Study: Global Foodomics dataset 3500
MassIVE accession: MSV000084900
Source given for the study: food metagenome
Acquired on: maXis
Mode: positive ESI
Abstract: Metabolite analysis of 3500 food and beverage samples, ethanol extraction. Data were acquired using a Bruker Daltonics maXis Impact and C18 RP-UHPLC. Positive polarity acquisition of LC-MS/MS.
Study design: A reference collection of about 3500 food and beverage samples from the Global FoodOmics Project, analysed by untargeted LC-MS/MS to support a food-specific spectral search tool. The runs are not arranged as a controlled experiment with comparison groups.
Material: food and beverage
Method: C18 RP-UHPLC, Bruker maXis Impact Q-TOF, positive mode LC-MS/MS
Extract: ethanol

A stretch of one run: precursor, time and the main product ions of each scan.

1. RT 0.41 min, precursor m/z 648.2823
质荷比        相对强度
173.1281   100
201.1234   62
306.1675   23
174.1309   9
202.1255   8
288.1573   8
189.0864   6
219.1340   6
161.0916   5
307.1703   5

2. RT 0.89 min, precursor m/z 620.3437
质荷比        相对强度
540.0067   100
477.9894   37
558.0156   35
393.9716   20
455.9890   19
475.9937   19
415.9733   13
413.9774   12
541.0087   12
620.3445   11
331.9541   9
288.1378   6
289.9447   6
351.9608   6
353.9564   5
457.9839   5
559.0186   4
333.9503   4
478.9888   4

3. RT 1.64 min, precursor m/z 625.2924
质荷比        相对强度
622.0291   100
623.0320   25
540.0057   13
477.9881   5
558.0175   5

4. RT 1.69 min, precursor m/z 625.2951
质荷比        相对强度
622.0289   100
623.0314   25
540.0059   13
477.9891   6
558.0172   5

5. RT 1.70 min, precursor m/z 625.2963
质荷比        相对强度
622.0284   100
623.0316   23
540.0065   14
477.9893   5
558.0165   5

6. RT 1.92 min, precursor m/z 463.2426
质荷比        相对强度
136.0753   100
129.1017   31
215.1381   24
137.0767   16
119.0494   14
240.1300   13
299.1377   10
91.0553    8
239.1516   8
292.1277   7
222.1236   6
101.0710   6
181.0986   6
129.0674   5
211.1181   5
130.1027   5
343.2384   5
257.1306   5
146.0943   4

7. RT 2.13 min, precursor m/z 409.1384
质荷比        相对强度
216.0636   100
136.0614   12
217.0628   10
268.0512   9
199.0275   7
281.0020   7
162.0354   7
262.9894   7
250.0378   6
163.0044   5
206.0411   5
167.0226   5

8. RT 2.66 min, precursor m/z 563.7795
质荷比        相对强度
244.1292   100
147.0755   27
245.1324   14
181.0965   14
153.1047   13
377.2219   10
233.1273   9
130.0519   9
261.1215   9
280.1649   9
407.2260   8
70.0662    8
209.1326   6
504.2421   6
246.1323   6
136.0755   6
352.1812   6
183.1132   5
179.1174   5

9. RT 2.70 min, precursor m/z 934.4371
质荷比        相对强度
934.4357   100
746.3541   55
787.3832   45
500.2351   41
688.3174   39
429.1979   38
670.3033   36
599.2750   27
769.3726   23
617.2810   23
747.3596   22
282.1468   20
788.3853   20
581.2557   17
689.3138   16
671.3080   16
470.2245   15
751.3641   15
300.1527   14
411.1876   13
652.2935   13
401.2008   13

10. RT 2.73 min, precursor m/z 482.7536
质荷比        相对强度
244.1286   100
237.1253   39
147.0764   27
285.1422   25
461.2619   19
181.0960   19
245.1316   19
280.1636   19
153.1015   18
265.1181   17
204.0887   17
267.1387   17
130.0488   16
233.1260   14
227.1016   14
227.1402   14
246.1333   13
396.2121   13
377.2159   12
228.1252   10
70.0671    10
136.0759   9

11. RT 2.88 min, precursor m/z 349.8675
质荷比        相对强度
129.1018   100
84.0810    21
216.1346   19
130.1048   11
155.1168   11
157.0968   9
104.0527   9
198.1227   8
189.0680   7
72.0820    7
201.0870   6
297.1913   6
315.2058   5
347.1945   4
110.0972   4

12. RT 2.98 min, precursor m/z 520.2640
质荷比        相对强度
136.0755   100
250.1187   42
129.1020   32
215.1388   31
146.0595   25
240.1346   20
233.0927   15
239.1488   15
181.0964   12
191.0820   10
292.1304   10
137.0794   9
343.2333   9
251.1210   8
188.0698   8
147.0446   7
278.1140   6
367.2078   6
337.1186   5
257.1606   5
351.1665   5
101.0702   5

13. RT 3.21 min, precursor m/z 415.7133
质荷比        相对强度
272.1362   100
403.1749   66
315.1781   62
375.1784   51
200.1030   18
213.0852   18
273.1371   18
84.0457    17
183.1196   14
201.0852   13
129.1023   13
227.1128   12
255.1089   12
404.1776   12
316.1825   11
183.1490   10
188.0965   9
112.0880   8
269.1507   8
376.1798   8
386.1490   7
358.1551   7

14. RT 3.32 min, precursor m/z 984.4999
质荷比        相对强度
984.4963   100
838.4296   23
524.2730   18
411.1872   17
157.0968   11
739.3636   10
839.4313   9
185.0922   8
638.3171   7
437.2403   7
820.4185   7
525.2739   7
800.4175   5
740.3648   5
496.2822   5
967.4858   5
324.1554   5
821.4128   4
897.4664   4
966.4891   4
721.3524   3
282.1460   3

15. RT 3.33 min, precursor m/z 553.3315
质荷比        相对强度
244.1290   100
147.0768   26
211.1449   23
245.1320   13
183.1498   12
553.3334   11
227.1022   8
136.0752   6
197.1286   6
169.1332   6
70.0660    5
212.1469   5

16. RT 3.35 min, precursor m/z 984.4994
质荷比        相对强度
984.4998   100
838.4314   22
524.2714   17
411.1868   16
905.4907   16
839.4348   12
906.5012   11
739.3614   10
329.1802   10
185.0957   10
157.0975   10
638.3129   9
800.4116   8
461.2371   8
496.2700   7
525.2757   7
820.4304   6
788.4145   6
699.3685   6
821.4119   6
717.3785   5
770.4025   5

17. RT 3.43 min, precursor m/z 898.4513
质荷比        相对强度
569.2935   100
898.4509   46
570.2961   36
656.3241   30
766.3970   22
472.2418   13
657.3271   13
411.1890   13
767.4023   12
524.2724   12
324.1544   11
437.2393   10
653.3142   10
279.1717   10
552.2635   6
120.0798   6
571.3027   6
409.2459   6
342.1311   5
340.1866   5
185.0918   5
157.0974   4

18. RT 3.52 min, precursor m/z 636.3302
质荷比        相对强度
473.1337   100
353.0915   82
311.0814   59
156.0761   24
474.1368   18
318.0638   13
354.0961   12
475.1340   8
312.0833   7
355.0919   5
218.0226   5
173.1297   4
198.0231   4
136.0753   4
108.0456   4

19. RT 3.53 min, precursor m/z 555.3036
质荷比        相对强度
136.0751   100
299.1398   20
129.1025   19
197.1278   13
169.1331   10
137.0789   10
203.1399   10
399.2635   9
292.1244   9
240.1315   9
300.1433   8
239.1525   8
181.0959   7
148.0595   6
132.1013   6
441.2354   6
257.1202   6
367.2097   5
147.0443   5
327.1341   5
119.0482   5
350.1806   5

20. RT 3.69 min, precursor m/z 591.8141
质荷比        相对强度
233.1287   100
261.1235   85
187.1078   81
136.0757   51
424.1879   46
129.1023   45
211.1441   34
183.1493   26
495.2243   25
405.2137   17
200.1397   16
234.1314   16
425.1906   16
262.1255   15
70.0663    13
591.8132   12
315.2025   12
405.7146   11
374.2080   10
188.1096   9
496.2270   9
363.2018   8

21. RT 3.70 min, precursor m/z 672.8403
质荷比        相对强度
187.1084   100
129.1019   50
230.1394   48
233.1287   45
261.1233   42
136.0754   33
424.1881   27
655.3309   21
211.1445   20
654.8289   17
630.8188   15
646.3251   15
645.8240   14
291.1724   13
309.1807   13
623.3184   13
495.2230   13
200.1395   12
261.1559   12
631.3167   11
212.1277   11
188.1097   11

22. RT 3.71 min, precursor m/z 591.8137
质荷比        相对强度
233.1287   100
261.1235   87
187.1080   76
136.0758   54
129.1023   50
424.1879   41
211.1443   30
183.1489   24
495.2235   21
200.1401   18
234.1318   17
70.0663    15
262.1267   15
405.2144   13
425.1897   12
315.2029   12
405.7140   8
299.1393   8
188.1110   8
374.2065   8
327.1340   8
496.2266   8

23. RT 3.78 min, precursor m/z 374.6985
质荷比        相对强度
136.0755   100
181.0983   36
292.1321   21
258.0769   16
227.1011   10
147.0437   9
258.1031   8
137.0779   8
86.0976    7
72.0808    7
91.0557    7
110.0697   7
182.0997   7
119.0481   6
167.0801   6
190.1233   6
132.1044   6
275.1004   5
338.1401   5
158.0808   5
70.0669    5
183.1493   5

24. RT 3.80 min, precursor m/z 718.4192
质荷比        相对强度
244.1294   100
169.1334   39
524.3195   22
185.1651   22
147.0769   20
354.2136   19
514.2829   17
213.1594   17
226.1199   16
197.1282   16
504.2477   15
514.7844   15
425.2511   14
245.1317   14
612.3431   13
310.2143   12
612.8463   12
70.0665    8
621.3728   6
525.3225   6
613.3455   5
233.1282   5

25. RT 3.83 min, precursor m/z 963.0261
质荷比        相对强度
244.1281   100
963.0276   67
504.2460   48
936.0056   20
936.5110   19
426.2336   19
935.5099   19
953.5183   18
539.3232   17
954.0200   16
954.5234   15
245.1337   13
920.5128   11
735.4354   11
147.0777   10
647.3421   8
937.0100   8
955.0222   8
505.2565   8
129.1008   7
814.4518   7
540.3184   7

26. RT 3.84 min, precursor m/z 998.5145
质荷比        相对强度
998.5117   100
454.2325   70
828.4098   69
355.1628   67
624.3359   61
737.4174   41
525.2677   39
829.4152   29
567.3148   26
226.1171   26
625.3385   24
738.4197   17
981.5040   15
244.1286   13
455.2291   11
356.1649   11
539.3136   10
709.4255   10
852.4659   10
881.9924   9
851.4547   9
596.3473   9

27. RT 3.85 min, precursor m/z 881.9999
质荷比        相对强度
244.1291   100
881.9990   63
426.2356   33
539.3191   29
504.2454   21
129.1023   15
408.2259   13
511.3235   12
245.1316   12
398.2397   11
735.4401   11
524.3182   11
720.4406   10
540.3226   10
354.2148   9
327.1659   9
147.0765   9
440.2513   8
226.1190   7
427.2385   7
407.1938   6
425.2507   6

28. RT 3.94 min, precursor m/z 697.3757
质荷比        相对强度
648.3872   100
648.8902   86
697.3754   64
201.1228   64
649.3928   39
534.3319   27
590.8732   20
628.4115   20
175.1196   19
229.1178   19
500.3532   18
491.7850   17
226.1204   15
639.8768   14
477.7897   14
86.0961    14
311.2074   13
387.2714   13
534.8300   12
288.2035   11
492.2900   11
591.3740   10

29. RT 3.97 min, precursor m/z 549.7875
质荷比        相对强度
284.1247   100
357.1774   81
215.1394   81
339.1660   54
155.0830   43
243.1344   42
148.0602   41
397.2081   36
197.1292   35
247.1294   30
225.1246   23
256.1281   22
102.0544   21
369.2138   19
186.1242   18
86.0979    18
200.1407   17
285.1302   17
456.2476   16
130.0490   16
358.1828   15
410.2404   13

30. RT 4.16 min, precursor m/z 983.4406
质荷比        相对强度
575.3194   100
339.2029   46
576.3225   34
410.2401   29
929.4077   27
355.0950   20
365.1821   17
930.4128   16
337.0851   15
764.3314   15
965.4235   15
693.2991   15
565.2332   12
899.4074   12
911.3889   10
345.1131   10
325.0845   10
765.3310   9
347.1739   9
452.1530   9
211.1439   8
577.3228   8

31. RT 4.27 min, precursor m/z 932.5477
质荷比        相对强度
932.5468   100
714.4211   32
339.2036   21
452.2875   21
615.3513   19
715.4229   16
827.5048   14
601.3354   14
502.2670   12
211.1443   11
616.3539   8
828.5045   8
391.1973   8
183.1496   7
587.3559   7
504.2813   6
453.2902   6
686.4270   6
324.2290   5
292.1303   5
602.3366   4
609.3244   4

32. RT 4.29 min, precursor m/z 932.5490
质荷比        相对强度
932.5502   100
714.4243   31
339.2032   27
452.2891   23
615.3530   21
601.3386   15
715.4240   15
827.5090   14
502.2663   13
211.1443   12
616.3575   10
453.2940   9
587.3618   8
183.1501   8
391.1975   8
828.5065   7
686.4292   7
324.2294   7
602.3389   6
292.1296   6
340.2076   4
573.3398   4

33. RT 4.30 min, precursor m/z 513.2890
质荷比        相对强度
245.1147   100
455.2659   48
342.1839   44
171.1506   35
427.2733   30
120.0811   27
217.1341   25
472.2947   21
358.2175   21
195.1150   18
246.1224   16
456.2705   15
355.1623   13
486.2720   12
227.1029   11
218.1342   10
359.2160   10
428.2739   10
181.0981   9
167.1193   9
209.0916   8
84.0459    8

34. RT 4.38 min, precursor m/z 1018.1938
质荷比        相对强度
640.3702   100
641.3730   40
787.4443   17
261.1245   16
495.2282   15
187.1081   14
129.1037   13
623.3279   11
809.4213   11
233.1304   10
120.0833   10
788.4274   10
543.3156   10
509.2702   10
357.1535   10
642.3707   9
787.3876   9
231.1153   9
475.2410   9
424.1910   9
883.4396   9
886.4465   9

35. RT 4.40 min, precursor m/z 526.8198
质荷比        相对强度
390.7320   100
183.1507   82
342.2054   77
404.7288   58
155.0832   54
342.7083   50
410.2533   48
405.2300   44
467.2767   35
211.1441   33
391.2322   30
127.0861   27
240.1590   26
356.2026   26
313.6935   21
342.2428   21
331.1960   21
229.1362   21
70.0672    20
254.1525   20
317.1957   19
382.2565   17

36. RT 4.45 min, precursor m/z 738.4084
质荷比        相对强度
231.1720   100
500.2746   94
263.1405   79
615.3602   74
395.2097   74
630.3666   72
410.2142   63
515.2816   62
615.8613   61
500.7808   57
443.7363   57
458.7406   56
630.8669   51
211.1461   50
395.7102   50
515.7839   50
572.3256   43
459.2424   39
441.3117   38
631.3694   36
396.2135   35
444.2359   35

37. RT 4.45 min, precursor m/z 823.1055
质荷比        相对强度
230.1150   100
337.2252   27
183.1503   16
365.2207   14
213.0885   13
231.1176   12
245.1333   12
155.0828   11
399.2077   10
594.3301   9
252.1363   9
217.1335   8
609.3450   7
733.9009   7
610.3467   7
338.2290   6
744.4162   6
110.0725   6
136.0772   6
494.2710   6
70.0664    5
733.3925   5

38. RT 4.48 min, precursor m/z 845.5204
质荷比        相对强度
845.5204   100
339.2055   40
452.2902   37
211.1457   28
615.3552   26
714.4243   22
502.2714   21
183.1502   17
601.3391   15
715.4282   12
292.1316   11
616.3581   11
587.3618   10
324.2307   9
453.2926   9
391.2011   9
732.4360   9
340.2092   9
503.2713   8
504.2849   8
522.2986   7
264.1372   7

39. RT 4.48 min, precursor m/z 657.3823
质荷比        相对强度
231.1719   100
395.2095   79
419.2203   65
500.2795   60
443.7359   50
183.1505   47
515.2842   47
410.2145   46
395.7096   45
86.0976    44
458.7424   44
467.7469   42
211.1460   42
419.7224   36
500.7806   36
524.2897   35
404.7309   35
459.2433   34
468.2477   32
515.7847   32
396.2162   32
405.2268   31

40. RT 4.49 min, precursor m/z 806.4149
质荷比        相对强度
491.2545   100
806.4155   97
227.1047   71
326.1748   55
492.2574   35
169.0984   33
641.3345   24
141.1034   20
199.1092   19
265.1573   18
316.1698   16
542.2659   16
638.3264   14
245.1297   14
120.0820   13
374.1740   12
327.1768   12
473.2443   12
642.3408   11
228.1084   10
613.3407   10
639.3255   8

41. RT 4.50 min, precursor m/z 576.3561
质荷比        相对强度
404.7313   100
390.7337   58
405.2326   56
342.2066   40
231.1725   37
183.1511   36
391.2353   30
86.0979    28
155.0831   27
447.2762   26
410.2554   25
211.1462   20
356.2038   18
342.7083   18
461.2741   17
467.2770   17
70.0670    16
447.7780   15
331.1960   14
405.7339   13
313.6957   12
127.0882   12

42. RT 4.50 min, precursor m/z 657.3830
质荷比        相对强度
231.1726   100
419.2209   81
395.2104   78
410.2150   63
443.7375   61
419.7234   60
183.1513   60
467.7472   57
458.7422   57
211.1462   52
500.2783   50
86.0977    49
395.7114   47
524.2926   46
515.2841   44
405.2265   41
404.7292   41
396.2168   38
410.7177   35
468.2501   35
500.7815   35
459.2412   34

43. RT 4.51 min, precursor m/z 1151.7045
质荷比        相对强度
1151.7037  100
410.2570   1
1134.6862  1

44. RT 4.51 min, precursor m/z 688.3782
质荷比        相对强度
169.1355   100
338.1376   64
437.2081   50
409.2101   46
197.1291   22
116.0718   19
568.3387   13
155.0833   13
438.2101   12
120.0818   11
568.8416   11
70.0668    10
170.1395   10
573.3182   10
339.1436   10
683.4038   10
410.2163   9
410.2500   9
550.2935   8
607.3169   8
241.0848   7
470.2769   7

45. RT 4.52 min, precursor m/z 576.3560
质荷比        相对强度
404.7309   100
390.7336   65
405.2326   62
342.2065   47
183.1509   41
231.1723   40
86.0980    37
391.2345   33
155.0829   32
410.2556   29
447.2755   25
342.7079   23
211.1461   21
356.2039   21
461.2737   19
70.0669    19
467.2776   19
127.0880   17
331.1962   16
313.6954   15
447.7777   15
405.7334   14

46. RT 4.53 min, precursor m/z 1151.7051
质荷比        相对强度
1151.7050  100
682.3985   3
583.3296   2
683.3970   1
475.2225   1
410.2538   1
1149.6155  1
554.3403   1
1057.5524  1
197.1302   1
1006.6428  1
467.2775   1
742.4529   1
606.3189   1
244.1322   1
512.2877   1
1095.5779  1
694.3732   1
1058.5730  1
1134.6683  1
938.5287   1
169.1384   1

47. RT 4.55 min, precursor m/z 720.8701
质荷比        相对强度
233.1305   100
261.1260   60
187.1094   37
424.1907   36
129.1037   29
495.2285   22
623.3240   20
234.1331   17
136.0768   17
405.2168   14
315.2059   12
535.2764   12
262.1281   11
200.1408   11
425.1950   10
86.0979    10
405.7200   9
535.7789   9
624.3276   8
363.2066   8
469.2470   8
231.1147   8

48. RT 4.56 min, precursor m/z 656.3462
质荷比        相对强度
426.1811   100
298.1223   59
297.1228   37
270.1262   30
427.1844   27
101.0720   21
130.0664   20
315.1480   16
299.1241   10
525.2517   10
398.1872   9
132.1032   8
309.1209   8
280.1107   7
132.0819   7
200.1419   7
84.0463    7
183.1143   6
497.2562   6
187.0874   6
271.1307   6
341.2188   5

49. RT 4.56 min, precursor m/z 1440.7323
质荷比        相对强度
1440.7302  100
623.3257   19
233.1307   15
495.2279   13
632.3128   12
424.1906   9
261.1253   8
315.2043   7
469.2495   7
624.3282   6
883.4434   6
809.4236   5
755.3450   5
633.3159   5
521.2423   5
604.3213   5
549.3079   4
493.2505   4
187.1101   3
756.3529   3
425.1906   3
363.2044   3

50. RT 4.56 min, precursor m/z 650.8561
质荷比        相对强度
230.1155   100
426.1802   50
337.2265   41
298.1209   33
201.1253   31
297.1233   28
173.1318   25
270.1262   25
365.2225   24
300.1927   22
101.0724   19
252.1378   16
130.0663   15
213.0868   14
594.3269   14
231.1198   14
183.1531   13
609.3436   11
315.1491   11
155.0818   10
217.1366   10
245.1292   10

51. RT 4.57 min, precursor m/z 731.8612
质荷比        相对强度
187.1093   100
233.1301   98
261.1262   49
129.1045   35
731.8610   32
424.1908   29
495.2285   22
120.0819   21
86.0979    20
315.2071   19
535.2774   17
623.3250   16
136.0774   14
70.0664    14
405.2123   14
234.1338   14
469.2465   13
372.1975   12
405.7211   11
624.3290   10
535.7730   10
188.1112   10

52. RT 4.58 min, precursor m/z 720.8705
质荷比        相对强度
233.1307   100
261.1257   64
424.1920   35
129.1036   34
187.1083   33
495.2285   19
623.3245   18
136.0770   17
234.1345   14
405.2166   12
315.2071   12
200.1419   11
425.1939   10
535.2751   10
262.1299   9
86.0980    9
469.2479   9
624.3232   9
231.1153   8
70.0668    7
363.2072   7
372.1979   7

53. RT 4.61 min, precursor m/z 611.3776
质荷比        相对强度
391.2269   100
439.7520   71
377.2270   68
391.7278   61
231.1724   56
440.2540   50
86.0977    42
496.2935   38
183.1511   38
269.1635   35
317.6910   34
377.7309   34
537.3207   31
496.7958   30
303.6916   29
70.0672    29
211.1462   26
480.2962   26
430.7478   24
225.1239   23
313.6960   19
197.1305   17

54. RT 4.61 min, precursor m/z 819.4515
质荷比        相对强度
819.4513   100
339.2061   53
541.2856   52
816.4661   50
470.2490   48
815.9633   41
342.1897   37
410.2447   36
816.9660   33
542.2883   23
688.3574   23
229.1032   21
200.1044   20
183.1512   18
471.2525   16
478.2717   16
201.1074   16
324.1770   14
513.2919   14
689.3599   13
817.4695   12
460.2619   12

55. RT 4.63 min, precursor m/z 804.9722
质荷比        相对强度
159.0933   100
315.1496   58
412.2473   48
710.4033   43
355.7050   34
298.1212   32
739.9277   29
689.8898   26
739.4246   26
242.1536   25
625.8626   23
690.3914   23
130.0663   22
626.3629   21
86.0976    19
468.7890   19
532.8196   18
582.3452   18
414.2206   17
204.1161   16
231.1726   16
341.2214   16

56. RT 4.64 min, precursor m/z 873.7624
质荷比        相对强度
188.0722   100
415.2374   97
183.1517   64
718.3453   62
211.1452   56
205.0993   54
416.2393   33
212.1054   28
605.2645   27
719.3437   25
534.2257   23
690.3498   21
318.1852   19
159.0927   16
146.0610   15
700.3358   13
70.0665    12
647.3160   11
587.2556   11
256.1335   11
189.0770   11
516.2144   10

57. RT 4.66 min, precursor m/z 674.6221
质荷比        相对强度
365.1967   100
314.1746   98
217.1209   84
110.0729   56
478.2829   54
183.1511   34
347.1859   27
211.1471   25
251.1539   23
393.2421   21
366.2000   20
315.1779   19
235.1221   18
479.2872   17
266.1275   17
70.0675    17
223.1590   16
363.1805   16
296.1627   16
575.3352   15
218.1238   13
86.0982    12

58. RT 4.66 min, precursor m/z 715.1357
质荷比        相对强度
314.1736   100
217.1202   84
110.0723   32
183.1509   31
211.1462   28
491.2339   23
315.1787   22
586.3069   18
473.2198   17
604.3136   15
443.2095   15
266.1282   15
70.0673    14
336.1575   13
363.1818   13
324.2309   12
556.2932   11
326.1747   10
235.1224   10
354.1687   10
308.1614   9
251.1537   9

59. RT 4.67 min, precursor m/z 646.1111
质荷比        相对强度
251.1528   100
217.1216   64
364.2392   62
314.1749   57
574.3766   34
223.1582   33
183.1510   29
110.0724   29
166.0626   28
211.1462   28
376.2028   21
234.1272   21
252.1562   18
266.1257   16
575.3817   15
365.2405   14
324.2310   14
70.0668    12
235.1229   11
363.1814   11
218.1225   10
296.1635   10

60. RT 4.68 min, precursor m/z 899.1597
质荷比        相对强度
314.1748   100
365.1970   69
217.1208   33
478.2809   30
899.1603   22
315.1781   19
347.1878   16
110.0728   13
211.1459   12
251.1530   12
366.1989   10
223.1570   10
183.1495   10
479.2845   7
200.1427   7
363.1808   6
573.3188   6
450.2888   6
688.4203   6
415.2375   5
235.1204   5
524.3241   5
